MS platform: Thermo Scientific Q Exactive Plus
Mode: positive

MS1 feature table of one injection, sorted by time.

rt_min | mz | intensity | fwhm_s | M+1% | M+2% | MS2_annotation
9.88 | 541.000 | 4.7e6 | 4 | 79 | - |
9.88 | 546.675 | 4.6e6 | 4 | 79 | - |
9.94 | 567.027 | 9.1e6 | 4 | 80 | - |
10.01 | 581.702 | 8.2e6 | 4 | 88 | - |
10.06 | 596.377 | 7.8e6 | 4 | 87 | - |
10.13 | 373.274 | 1.2e7 | 3 | 25 | 3 |
10.13 | 611.053 | 7.1e6 | 3 | 95 | - |
10.13 | 453.257 | 5.5e6 | 4 | 44 | - |
10.17 | 276.159 | 2.4e7 | 4 | 18 | 2 |
10.18 | 625.728 | 4.7e6 | 3 | 91 | - |
10.22 | 475.269 | 5.5e6 | 5 | 46 | - |
10.29 | 496.068 | 4.8e6 | 3 | - | - |
10.29 | 495.817 | 4.6e6 | 4 | 58 | - |
10.32 | 497.282 | 5.9e6 | 5 | 49 | - |
10.34 | 507.075 | 5.6e6 | 3 | 2 | - |
10.34 | 506.824 | 5.6e6 | 3 | 62 | - |
10.37 | 517.656 | 4.6e6 | 3 | 79 | - |
10.40 | 274.143 | 7.5e7 | 4 | 17 | 1 |
10.40 | 519.295 | 6.1e6 | 4 | 49 | - |
10.40 | 518.081 | 5.1e6 | 4 | - | - |
10.40 | 517.830 | 4.7e6 | 4 | 66 | - |
10.44 | 528.837 | 5.1e6 | 4 | 61 | - |
10.44 | 529.088 | 4.8e6 | 4 | - | - |
10.48 | 541.308 | 5.0e6 | 5 | 51 | - |
10.49 | 540.094 | 5.2e6 | 4 | - | - |
10.53 | 551.101 | 4.7e6 | 3 | - | - |
10.57 | 562.108 | 4.5e6 | 4 | - | - |
10.62 | 573.114 | 4.6e6 | 4 | - | - |
10.64 | 585.335 | 4.7e6 | 4 | 59 | - |
10.66 | 139.111 | 2.8e7 | 6 | 10 | - |
10.66 | 271.060 | 5.8e6 | 5 | 16 | - |
10.66 | 584.121 | 5.0e6 | 4 | 2 | - |
10.66 | 583.870 | 4.5e6 | 4 | 76 | - |
10.94 | 257.153 | 6.5e6 | 3 | 29 | - |
10.96 | 246.243 | 1.6e7 | 4 | 15 | - | C14H32NO2+
11.10 | 373.273 | 5.4e7 | 4 | 27 | 4 |
11.10 | 355.263 | 3.5e7 | 4 | 26 | 4 |
11.10 | 817.581 | 1.9e7 | 4 | 53 | 15 | C48H81O10+
11.10 | 391.284 | 1.8e7 | 4 | 27 | 4 |
11.12 | 426.321 | 1.2e7 | 4 | 28 | 4 |
11.42 | 447.128 | 1.0e7 | 3 | 24 | 4 |
11.42 | 464.155 | 7.6e6 | 3 | 23 | - |
11.42 | 429.118 | 7.5e6 | 3 | 24 | - | C22H21O9+
11.45 | 398.342 | 1.1e7 | 4 | 28 | - |
11.48 | 114.091 | 8.2e6 | 5 | - | - |
11.54 | 300.159 | 2.9e7 | 4 | 19 | 2 |
11.54 | 114.091 | 7.6e6 | 8 | - | - |
11.72 | 114.091 | 6.3e6 | 6 | - | - |
11.79 | 389.269 | 7.1e6 | 3 | 26 | - | C24H37O4+
11.79 | 424.306 | 6.0e6 | 3 | 27 | - |
11.79 | 353.248 | 4.9e6 | 3 | 27 | - | C24H33O2+
11.88 | 420.228 | 5.3e6 | 5 | 27 | - | C25H30N3O3+
11.89 | 110.020 | 5.7e6 | 10 | - | - |
11.91 | 228.196 | 9.1e6 | 6 | 14 | - |
11.96 | 98.512 | 9.2e6 | 9 | - | - |
11.97 | 296.256 | 7.0e6 | 2 | - | - |
11.99 | 274.274 | 2.4e9 | 3 | 17 | 1 |
11.99 | 158.154 | 8.4e6 | 4 | 10 | - |
12.00 | 110.020 | 1.2e7 | 6 | - | - |
12.00 | 373.273 | 7.7e6 | 4 | 22 | - |
12.02 | 230.248 | 2.1e8 | 3 | 15 | 1 |
12.04 | 318.300 | 2.9e8 | 3 | 20 | 2 |
12.04 | 300.159 | 1.0e7 | 4 | 17 | - |
12.04 | 334.295 | 4.7e6 | 2 | 18 | - | C18H40NO4+
12.05 | 290.269 | 6.7e7 | 3 | 17 | - | C16H36NO3+
12.05 | 110.020 | 1.5e7 | 3 | - | - |
12.08 | 362.326 | 3.6e7 | 4 | 21 | 3 | C20H44NO4+
12.08 | 186.221 | 2.2e7 | 3 | 13 | - | C12H28N+
12.08 | 406.352 | 4.9e6 | 3 | 26 | - |
12.09 | 403.320 | 5.1e6 | 3 | 31 | - | C26H43O3+
12.11 | 98.512 | 1.7e7 | 9 | - | - |
12.13 | 272.258 | 1.9e7 | 2 | 17 | - | C16H34NO2+
12.14 | 244.263 | 1.0e7 | 4 | 15 | - | C15H34NO+
12.17 | 110.020 | 1.7e7 | 9 | - | - |
12.21 | 288.289 | 2.5e7 | 3 | 18 | - |
12.23 | 373.273 | 4.9e7 | 3 | 27 | 4 |
12.23 | 426.321 | 2.9e7 | 3 | 26 | 4 |
12.23 | 355.263 | 2.3e7 | 3 | 26 | 4 | C24H35O2+
12.23 | 834.607 | 8.9e6 | 3 | - | - | C48H84NO10+
12.23 | 817.581 | 7.5e6 | 3 | - | - | C48H81O10+
12.23 | 391.284 | 7.0e6 | 3 | 25 | - |
12.27 | 110.020 | 2.5e7 | 7 | - | - |
12.28 | 288.289 | 3.9e7 | 4 | 18 | 1 |
12.30 | 404.206 | 5.9e6 | 3 | 23 | - | C22H30NO6+
12.30 | 387.180 | 5.5e6 | 3 | 23 | - |
12.32 | 357.278 | 1.5e7 | 3 | 26 | - |
12.35 | 470.332 | 4.9e6 | 6 | 24 | 5 |
12.38 | 98.512 | 2.8e7 | 18 | - | - |
12.40 | 593.332 | 9.8e7 | 4 | 39 | 8 |
12.40 | 297.170 | 1.0e7 | 4 | 34 | - |
12.49 | 415.211 | 8.5e6 | 3 | 26 | - |
12.49 | 432.238 | 4.6e6 | 3 | 27 | - |
12.52 | 318.300 | 2.0e7 | 2 | 18 | 2 |
12.52 | 154.990 | 1.2e7 | 24 | - | - |
12.53 | 286.143 | 1.5e8 | 3 | 19 | 2 |
12.53 | 110.020 | 3.5e7 | 15 | - | - |
12.53 | 288.289 | 1.0e7 | 8 | 18 | 2 |
12.53 | 571.280 | 7.6e6 | 2 | 37 | - | C34H39N2O6+
12.53 | 89.507 | 5.1e6 | 24 | - | - |
12.55 | 302.305 | 1.1e7 | 3 | 19 | - |
12.56 | 111.020 | 9.2e6 | 24 | - | - |
12.57 | 98.512 | 3.3e7 | 9 | - | - |
12.60 | 98.512 | 3.2e7 | 4 | - | - |
12.60 | 113.964 | 1.6e7 | 50 | 2 | 8 |
12.62 | 110.020 | 3.7e7 | 13 | - | - |
12.64 | 89.507 | 4.9e6 | 5 | - | - |
12.65 | 154.990 | 1.3e7 | 39 | - | - |
12.65 | 114.091 | 6.2e6 | 99 | - | - |
12.69 | 300.289 | 6.5e7 | 3 | 20 | 2 |
12.69 | 282.279 | 1.1e7 | 3 | 17 | - |
12.70 | 316.321 | 2.1e7 | 4 | 20 | 2 |
12.70 | 391.283 | 5.4e6 | 4 | 27 | - |
12.71 | 616.462 | 7.5e6 | 5 | 38 | 8 |
12.71 | 714.492 | 4.7e6 | 3 | 54 | - |
12.73 | 415.211 | 4.2e8 | 3 | 27 | 4 |
12.73 | 432.237 | 2.4e8 | 4 | 26 | 4 |
12.73 | 846.440 | 7.5e7 | 3 | 54 | 18 |
12.73 | 531.273 | 5.6e7 | 3 | - | - |
12.73 | 119.085 | 3.1e7 | 3 | 9 | - |
12.73 | 851.395 | 1.6e7 | 3 | 49 | 16 |
12.73 | 281.138 | 1.4e7 | 3 | 17 | - | C15H21O5+
12.73 | 437.193 | 1.4e7 | 5 | 21 | 4 |
12.73 | 442.170 | 9.7e6 | 3 | 56 | - |
12.73 | 528.373 | 9.5e6 | 5 | 27 | 5 |
12.73 | 235.069 | 8.5e6 | 4 | 26 | - |
12.73 | 255.582 | 7.2e6 | 4 | 30 | - |
12.73 | 299.148 | 7.2e6 | 3 | 22 | - | C15H23O6+
12.73 | 649.272 | 6.0e6 | 2 | 63 | - |
12.73 | 397.200 | 4.7e6 | 3 | 24 | - | C24H29O5+
12.73 | 119.083 | 4.7e6 | 3 | 10 | - |
12.79 | 89.507 | 5.3e6 | 16 | - | - |
12.80 | 302.305 | 2.3e7 | 4 | 19 | 29 |
12.88 | 454.300 | 4.4e6 | 5 | 22 | - |
12.91 | 312.159 | 3.1e7 | 4 | 20 | 2 | C19H22NO3+
12.92 | 300.289 | 1.6e7 | 3 | 19 | - |
12.92 | 314.175 | 9.3e6 | 2 | 20 | - |
12.93 | 110.020 | 3.5e7 | 2 | - | - |
12.93 | 111.020 | 9.3e6 | 50 | - | - |
12.93 | 182.985 | 6.3e6 | 49 | 5 | - |
12.95 | 341.352 | 6.8e6 | 4 | 21 | - | C21H45N2O+
12.97 | 330.336 | 6.9e6 | 4 | 22 | - | C20H44NO2+
13.00 | 357.278 | 2.3e7 | 3 | 26 | 3 |
13.01 | 674.504 | 4.5e6 | 7 | 35 | 8 |
13.04 | 586.415 | 5.8e6 | 7 | 32 | 7 |
13.05 | 312.159 | 9.6e6 | 4 | 20 | 2 |
13.08 | 110.020 | 3.0e7 | 17 | - | - |
13.10 | 357.278 | 7.7e7 | 3 | 27 | 4 |
13.10 | 785.591 | 1.8e7 | 2 | 52 | - |
13.10 | 316.191 | 1.2e7 | 3 | 19 | - | C19H26NO3+
13.10 | 375.289 | 8.7e6 | 3 | 25 | - |
13.12 | 400.342 | 3.3e7 | 3 | 26 | 3 | C23H46NO4+
13.16 | 417.296 | 5.0e6 | 3 | 20 | - | C21H41N2O6+
13.17 | 200.201 | 1.4e7 | 3 | 11 | - |
13.17 | 512.342 | 4.8e6 | 5 | 28 | - |
13.18 | 98.512 | 1.9e7 | 4 | - | - |
13.21 | 426.357 | 1.2e7 | 3 | 28 | - | C25H48NO4+
13.30 | 644.457 | 5.0e6 | 6 | 34 | 12 |
13.31 | 255.232 | 6.8e6 | 3 | 17 | - | C16H31O2+
13.35 | 638.186 | 5.8e6 | 3 | 33 | - |
13.38 | 303.232 | 7.6e6 | 3 | 23 | - |
13.45 | 594.160 | 9.1e6 | 2 | 33 | 7 |
13.49 | 428.373 | 7.1e6 | 4 | 27 | 4 |
13.49 | 322.259 | 4.7e6 | 3 | 16 | - | C16H36NO5+
13.50 | 366.285 | 9.2e6 | 4 | 19 | - |
13.50 | 704.514 | 6.9e6 | 3 | 37 | - |
13.51 | 660.488 | 1.4e7 | 4 | 36 | 9 |
13.51 | 258.243 | 1.1e7 | 8 | 16 | - | C15H32NO2+
13.51 | 410.311 | 6.5e6 | 4 | 23 | - |
13.51 | 454.337 | 4.7e6 | 4 | 25 | - | C22H48NO8+
13.54 | 616.462 | 2.6e7 | 3 | 35 | 7 | C30H66NO11+
13.55 | 572.436 | 5.7e7 | 3 | 32 | 7 |
13.56 | 528.410 | 9.5e7 | 3 | 29 | 6 |
13.56 | 598.379 | 8.2e6 | 3 | 33 | 7 | C28H56NO12+
13.56 | 533.365 | 5.4e6 | 4 | 28 | - |
13.56 | 511.383 | 5.1e6 | 3 | 27 | - | C26H55O9+
13.58 | 484.384 | 2.0e8 | 3 | 27 | 5 |
13.58 | 281.247 | 2.7e7 | 3 | 20 | - | C18H33O2+
13.58 | 489.339 | 1.2e7 | 3 | 26 | 4 |
13.58 | 467.357 | 1.1e7 | 3 | 26 | - | C24H51O8+
13.58 | 263.237 | 9.0e6 | 3 | 21 | - | C18H31O+
13.59 | 440.357 | 3.0e8 | 3 | 25 | 4 |
13.59 | 308.279 | 3.7e7 | 4 | 18 | 1 | C16H38NO4+
13.59 | 445.313 | 2.7e7 | 3 | 24 | 3 |
13.59 | 423.331 | 2.3e7 | 3 | 24 | 4 |
13.59 | 291.253 | 1.8e7 | 4 | 16 | - |
13.59 | 313.235 | 7.6e6 | 4 | 16 | - |
13.59 | 702.499 | 6.1e6 | 6 | 41 | - |
13.60 | 396.331 | 2.5e8 | 3 | 22 | 3 |
13.60 | 352.305 | 1.3e8 | 3 | 20 | 2 |
13.60 | 335.279 | 4.3e7 | 3 | 20 | 2 |
13.60 | 401.287 | 3.6e7 | 4 | 24 | 4 |
13.60 | 379.305 | 3.2e7 | 3 | 21 | - | C20H43O6+
13.60 | 357.261 | 1.4e7 | 3 | 19 | - |
13.62 | 110.020 | 1.3e7 | 12 | - | - |
13.62 | 434.321 | 7.8e6 | 3 | 50 | - |
13.66 | 356.279 | 1.1e7 | 3 | 24 | - | C20H38NO4+
13.66 | 400.305 | 8.9e6 | 3 | 26 | - |
13.67 | 344.222 | 9.7e6 | 3 | 22 | - | Piperolein B, C21H29NO3 [M+H]+
13.67 | 762.556 | 7.9e6 | 3 | 41 | 11 |
13.70 | 718.530 | 1.3e7 | 3 | 41 | 10 | C35H76NO13+
